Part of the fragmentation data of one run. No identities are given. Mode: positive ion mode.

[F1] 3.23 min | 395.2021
BEGIN PEAKS
99.975/442
102.045/642
169.988/425
184.073/417
195.061/450
195.122/725
205.087/483
211.104/500
237.155/525
251.056/450
269.053/508
287.154/550
329.136/475
349.204/458
365.239/450
375.107/450
393.291/517
395.197/1000
END PEAKS

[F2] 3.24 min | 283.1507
BEGIN PEAKS
97.104/617
99.083/475
108.051/383
109.058/433
110.073/390
133.067/426
139.077/418
146.072/404
164.071/369
164.092/482
183.111/390
185.126/418
189.134/376
211.060/489
242.097/411
261.041/1000
279.050/397
283.152/972
END PEAKS

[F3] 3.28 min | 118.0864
BEGIN PEAKS
99.945/91
118.085/1000
END PEAKS

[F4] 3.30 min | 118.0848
BEGIN PEAKS
116.962/104
118.086/1000
END PEAKS

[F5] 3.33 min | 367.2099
BEGIN PEAKS
99.077/361
133.067/391
146.103/617
166.064/489
176.044/391
191.069/384
195.119/421
201.121/451
213.119/466
225.112/384
237.161/662
241.049/639
258.087/459
291.073/466
292.911/428
349.196/444
365.119/451
367.205/1000
END PEAKS

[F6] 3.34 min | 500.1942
BEGIN PEAKS
163.105/594
166.120/635
167.069/635
175.072/677
183.063/573
188.138/604
204.126/886
227.172/552
239.069/562
247.941/552
267.146/594
277.069/562
299.050/542
317.080/542
324.102/583
432.139/656
497.180/760
500.200/1000
END PEAKS

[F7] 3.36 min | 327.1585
BEGIN PEAKS
83.047/460
121.098/646
122.072/690
133.067/540
137.060/664
141.091/451
149.093/487
175.119/584
291.151/487
291.195/628
295.133/540
295.185/469
309.206/513
309.215/664
311.126/469
325.195/743
325.231/584
327.155/1000
END PEAKS

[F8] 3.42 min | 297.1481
BEGIN PEAKS
123.115/349
134.110/306
168.058/306
175.111/316
178.097/282
187.961/306
199.071/306
200.082/268
223.075/306
225.085/316
232.988/344
237.089/459
237.182/278
273.053/297
277.065/278
277.181/278
279.140/1000
297.151/708
END PEAKS

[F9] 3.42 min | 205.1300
BEGIN PEAKS
97.063/203
109.108/207
123.077/236
145.019/295
163.037/295
166.069/207
178.119/245
187.008/160
187.144/262
188.007/186
195.058/274
197.132/295
202.092/211
205.127/1000
END PEAKS

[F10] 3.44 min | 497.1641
BEGIN PEAKS
127.037/720
129.102/393
151.041/1000
151.064/407
185.083/407
209.083/433
218.069/427
225.097/467
225.160/393
279.141/387
280.142/453
313.090/440
315.152/467
320.192/447
397.172/413
421.748/400
423.239/413
476.707/433
END PEAKS

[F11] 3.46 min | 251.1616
BEGIN PEAKS
107.082/537
117.094/423
137.096/358
146.974/333
149.064/342
153.064/309
157.905/49
160.030/122
163.001/390
170.120/301
173.128/423
188.138/252
225.073/610
233.155/545
234.158/374
236.158/138
238.099/504
251.160/1000
END PEAKS

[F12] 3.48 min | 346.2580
BEGIN PEAKS
95.086/558
97.065/504
101.058/558
104.067/558
107.084/867
145.091/850
153.091/726
183.099/637
227.133/487
241.074/504
258.024/549
294.178/602
294.210/894
309.196/504
310.201/496
311.217/1000
327.214/575
329.219/540
END PEAKS

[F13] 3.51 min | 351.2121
BEGIN PEAKS
112.966/134
118.053/158
165.051/171
172.099/163
173.076/134
175.108/168
177.050/136
249.160/155
251.172/136
255.132/128
259.126/174
291.144/139
317.161/184
333.203/270
334.248/120
335.223/123
343.046/184
351.211/1000
END PEAKS

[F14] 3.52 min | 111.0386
BEGIN PEAKS
79.017/794
87.005/1000
88.022/794
92.934/712
END PEAKS

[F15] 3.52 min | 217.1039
BEGIN PEAKS
123.082/571
127.070/688
141.086/500
157.066/625
181.086/393
183.100/544
194.969/241
201.112/1000
217.106/393
END PEAKS

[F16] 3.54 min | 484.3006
BEGIN PEAKS
85.046/340
93.047/335
94.074/315
105.031/294
110.067/340
137.059/284
139.107/330
156.072/289
156.094/376
212.130/391
219.145/284
221.041/274
305.187/320
309.109/340
438.297/487
441.299/350
469.283/284
484.298/1000
END PEAKS

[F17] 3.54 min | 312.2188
BEGIN PEAKS
85.025/706
125.055/612
127.072/612
132.986/553
137.094/612
152.071/730
158.024/577
175.114/529
187.149/529
191.133/659
193.158/553
199.082/777
211.070/1000
213.092/706
225.085/636
225.792/624
253.138/542
279.135/682
END PEAKS

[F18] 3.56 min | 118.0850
BEGIN PEAKS
89.058/241
118.086/1000
END PEAKS

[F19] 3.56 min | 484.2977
BEGIN PEAKS
123.080/350
154.046/384
156.074/305
179.103/305
183.116/311
194.087/333
199.054/435
213.188/401
283.083/367
283.127/407
317.133/328
336.199/441
354.929/316
423.181/322
431.098/367
441.337/350
454.968/350
484.302/1000
END PEAKS

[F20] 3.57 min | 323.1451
BEGIN PEAKS
111.012/107
112.087/147
165.051/126
165.086/154
173.092/124
177.164/138
183.073/115
190.117/143
212.852/110
219.062/154
287.128/112
306.135/107
306.201/107
306.229/117
307.151/138
313.113/140
321.142/122
323.145/1000
END PEAKS

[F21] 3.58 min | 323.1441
BEGIN PEAKS
98.976/96
109.062/83
133.085/83
146.069/74
148.082/94
173.128/77
178.123/80
181.120/82
190.082/79
208.211/93
233.082/74
265.151/82
276.116/91
305.184/101
305.249/83
307.180/90
321.172/94
323.147/1000
END PEAKS

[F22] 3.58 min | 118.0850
BEGIN PEAKS
86.967/179
118.086/1000
END PEAKS

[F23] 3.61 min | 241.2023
BEGIN PEAKS
81.066/198
99.045/185
123.111/246
127.070/230
139.072/536
140.139/161
141.124/254
142.054/238
151.110/198
159.962/185
172.992/157
205.167/351
223.112/97
225.055/177
241.205/1000
END PEAKS

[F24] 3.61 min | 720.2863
BEGIN PEAKS
125.128/217
127.048/236
133.090/224
149.023/221
173.097/240
175.075/217
175.111/221
181.049/1000
253.120/232
283.141/228
314.156/247
343.107/562
343.148/285
391.208/270
427.158/274
554.261/221
673.262/285
704.603/399
END PEAKS

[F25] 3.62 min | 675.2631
BEGIN PEAKS
86.097/157
137.060/194
151.038/1000
179.074/139
181.048/521
184.057/131
189.088/143
192.035/125
219.098/135
251.084/147
278.072/143
313.092/510
328.156/180
343.106/151
365.174/139
514.612/137
521.181/159
602.344/129
END PEAKS

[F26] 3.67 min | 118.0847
BEGIN PEAKS
99.945/143
113.959/60
118.086/1000
END PEAKS

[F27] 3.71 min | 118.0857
BEGIN PEAKS
87.530/262
118.085/1000
END PEAKS

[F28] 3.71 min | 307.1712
BEGIN PEAKS
111.079/519
117.087/611
130.892/519
171.084/611
173.094/741
189.126/1000
197.082/630
209.156/611
219.201/602
235.096/565
238.077/528
251.090/556
257.111/750
265.122/519
270.023/731
271.184/574
295.113/546
296.128/546
END PEAKS

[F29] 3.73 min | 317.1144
BEGIN PEAKS
95.087/357
97.026/468
107.047/500
110.067/389
125.057/476
131.070/516
149.060/667
151.102/468
183.106/452
185.056/500
187.062/452
188.070/405
194.041/540
195.122/381
196.104/556
232.073/357
299.180/516
317.112/1000
END PEAKS

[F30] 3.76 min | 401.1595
BEGIN PEAKS
82.944/295
143.113/323
167.067/641
169.064/608
190.095/295
216.085/346
229.115/332
279.097/355
292.077/447
309.127/336
311.091/346
315.092/396
330.111/525
346.054/369
349.202/300
353.098/406
383.149/1000
384.160/373
END PEAKS

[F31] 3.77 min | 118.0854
BEGIN PEAKS
116.964/102
117.092/135
117.977/115
118.085/1000
118.111/133
END PEAKS

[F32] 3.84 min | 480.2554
BEGIN PEAKS
107.047/482
137.057/536
151.068/491
181.080/589
183.219/571
204.254/554
227.127/804
276.216/527
283.165/500
284.179/1000
285.114/527
315.073/500
327.271/581
377.193/509
383.263/509
391.196/509
411.175/509
478.354/581
END PEAKS

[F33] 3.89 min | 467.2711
BEGIN PEAKS
109.103/318
121.033/274
166.059/323
186.840/363
195.150/368
227.124/373
247.121/398
256.102/313
267.167/358
331.105/393
351.194/299
353.265/338
404.003/299
407.202/338
449.275/303
465.237/552
465.287/289
467.274/1000
END PEAKS

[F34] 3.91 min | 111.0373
BEGIN PEAKS
79.016/706
87.005/1000
96.996/706
97.026/906
98.887/212
108.020/729
END PEAKS

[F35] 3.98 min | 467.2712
BEGIN PEAKS
95.085/221
139.050/357
153.091/221
197.113/240
228.138/240
247.215/259
267.117/232
295.164/331
303.175/278
329.179/266
336.166/224
359.212/247
366.163/312
438.223/274
450.290/224
465.249/346
465.283/323
467.272/1000
END PEAKS

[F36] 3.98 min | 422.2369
BEGIN PEAKS
87.042/492
132.984/530
157.081/1000
167.067/425
171.099/507
171.136/597
201.206/455
205.156/649
227.126/403
240.109/425
243.162/418
257.146/634
257.200/500
295.144/478
363.240/418
367.198/403
387.203/649
404.091/455
END PEAKS

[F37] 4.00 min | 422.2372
BEGIN PEAKS
123.038/435
143.063/458
157.079/489
159.073/420
182.080/489
187.100/443
217.107/611
218.122/481
227.123/771
237.069/511
243.134/496
245.135/1000
248.104/481
251.124/435
311.087/427
349.312/580
363.251/450
387.202/702
END PEAKS

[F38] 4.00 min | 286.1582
BEGIN PEAKS
83.083/562
109.103/388
155.065/421
160.063/364
187.084/537
192.052/471
197.018/421
199.161/430
210.108/446
218.892/380
222.976/364
235.209/488
251.194/405
259.142/1000
268.146/884
269.159/570
277.099/388
278.148/471
END PEAKS

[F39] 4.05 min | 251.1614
BEGIN PEAKS
120.077/424
165.066/338
169.129/384
181.056/344
197.121/430
206.091/324
215.149/338
221.109/238
233.149/265
251.163/1000
END PEAKS

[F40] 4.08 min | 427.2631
BEGIN PEAKS
125.055/118
127.075/94
181.086/99
188.990/90
233.086/113
237.146/137
241.111/99
253.174/115
310.232/118
376.228/94
386.137/115
393.181/99
393.259/118
401.064/132
408.238/104
425.242/139
425.273/158
427.267/1000
END PEAKS

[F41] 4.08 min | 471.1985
BEGIN PEAKS
120.092/408
135.007/344
140.068/350
159.116/350
162.064/344
183.144/363
192.115/471
235.130/344
249.088/363
277.120/376
291.148/344
295.113/357
304.083/395
309.144/1000
311.217/363
351.221/395
359.156/357
373.192/344
END PEAKS

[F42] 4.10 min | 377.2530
BEGIN PEAKS
97.104/516
125.096/500
127.074/539
143.101/485
151.031/500
193.053/408
262.108/539
264.156/492
291.158/385
305.176/485
309.197/362
310.155/608
313.199/639
321.207/423
330.197/377
340.210/377
359.240/1000
377.258/362
END PEAKS

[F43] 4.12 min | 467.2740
BEGIN PEAKS
139.048/771
149.132/349
181.056/410
215.126/392
222.045/392
231.060/416
316.178/392
323.191/367
355.121/374
356.204/392
364.210/398
371.129/355
431.270/554
449.241/476
465.156/380
465.234/494
465.277/590
467.277/1000
END PEAKS

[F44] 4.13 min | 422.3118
BEGIN PEAKS
101.056/685
117.072/607
135.125/618
174.132/641
175.012/618
175.127/629
199.068/697
217.134/641
229.144/1000
253.016/607
271.161/742
295.147/641
347.179/607
369.272/888
380.296/652
387.226/629
394.230/685
405.214/776
END PEAKS

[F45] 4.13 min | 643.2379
BEGIN PEAKS
97.065/531
121.101/483
149.059/414
181.048/545
183.068/421
191.068/441
225.076/676
350.141/435
353.138/441
355.120/710
389.186/400
403.205/435
406.175/455
417.156/1000
433.107/414
555.362/545
617.386/448
627.713/455
END PEAKS

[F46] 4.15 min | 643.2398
BEGIN PEAKS
149.098/558
163.148/575
167.069/611
181.051/1000
191.078/611
193.125/549
194.093/637
234.103/531
278.187/566
291.161/593
308.697/575
335.081/504
350.241/593
361.870/504
403.185/628
417.156/903
487.102/531
533.327/522
END PEAKS

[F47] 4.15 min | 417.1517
BEGIN PEAKS
109.070/675
125.097/940
137.101/539
159.046/504
167.067/863
193.086/692
197.118/513
211.147/624
226.124/539
245.133/539
269.067/496
277.132/521
319.105/564
343.113/547
381.262/632
383.205/624
397.259/581
401.217/1000
END PEAKS

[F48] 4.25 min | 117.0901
BEGIN PEAKS
89.073/1000
98.865/81
117.094/987
END PEAKS

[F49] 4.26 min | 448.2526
BEGIN PEAKS
123.126/487
159.129/442
171.105/409
189.014/377
191.100/377
191.144/357
196.109/422
206.999/364
216.086/377
227.126/468
260.126/435
269.191/351
301.209/448
369.140/416
386.090/448
411.248/474
413.214/1000
421.123/357
END PEAKS

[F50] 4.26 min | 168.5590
BEGIN PEAKS
89.060/561
93.068/578
105.031/1000
111.039/328
113.936/345
122.070/526
151.095/535
151.127/672
END PEAKS

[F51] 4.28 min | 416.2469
BEGIN PEAKS
97.065/672
102.055/456
123.078/520
125.096/584
132.014/496
139.075/448
141.077/496
152.047/480
153.054/504
155.124/536
189.085/472
229.133/464
302.144/1000
361.246/480
379.269/528
387.220/472
388.155/464
416.248/784
END PEAKS

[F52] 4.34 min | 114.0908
BEGIN PEAKS
78.346/204
114.091/1000
END PEAKS

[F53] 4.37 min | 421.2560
BEGIN PEAKS
99.083/487
120.007/580
147.047/571
157.121/504
164.021/597
172.102/588
175.090/454
196.123/521
229.143/1000
248.091/521
313.184/630
351.246/504
365.129/487
387.237/689
396.119/479
418.471/790
419.237/613
421.260/739
END PEAKS

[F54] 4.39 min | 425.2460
BEGIN PEAKS
101.056/598
116.068/608
159.078/515
193.120/505
225.115/649
275.169/721
305.131/649
305.207/680
355.181/526
366.652/877
368.911/515
384.256/577
388.179/577
407.339/588
408.254/598
409.239/886
423.198/711
423.235/1000
END PEAKS

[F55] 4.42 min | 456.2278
BEGIN PEAKS
127.115/135
130.911/133
175.072/173
176.149/153
202.106/155
211.094/261
239.125/1000
240.130/233
267.122/133
307.086/168
310.218/138
323.173/138
359.238/155
377.247/153
403.249/133
441.204/266
454.294/180
456.227/211
END PEAKS

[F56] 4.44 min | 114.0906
BEGIN PEAKS
93.854/141
114.090/1000
END PEAKS

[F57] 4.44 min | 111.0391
BEGIN PEAKS
87.002/430
88.021/1000
96.010/533
96.945/200
97.028/526
99.008/444
109.037/311
END PEAKS

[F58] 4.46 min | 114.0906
BEGIN PEAKS
97.065/206
114.090/1000
END PEAKS

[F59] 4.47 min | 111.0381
BEGIN PEAKS
87.005/430
88.021/1000
97.030/643
99.011/357
100.053/207
END PEAKS

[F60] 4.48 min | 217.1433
BEGIN PEAKS
125.093/822
135.079/790
153.091/774
154.093/677
159.179/629
165.094/339
171.138/854
173.071/854
181.153/1000
189.109/854
199.131/854
215.149/806
END PEAKS

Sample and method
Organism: Homo sapiens
MS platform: maXis
Study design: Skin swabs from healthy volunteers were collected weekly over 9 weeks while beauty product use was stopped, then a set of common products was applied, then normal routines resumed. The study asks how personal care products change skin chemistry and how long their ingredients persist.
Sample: time: week 8; treatment: personal products resumed; method: C18 positive ESI, maXis Q-TOF; material: skin swab, Foot; clinical group: healthy
Title: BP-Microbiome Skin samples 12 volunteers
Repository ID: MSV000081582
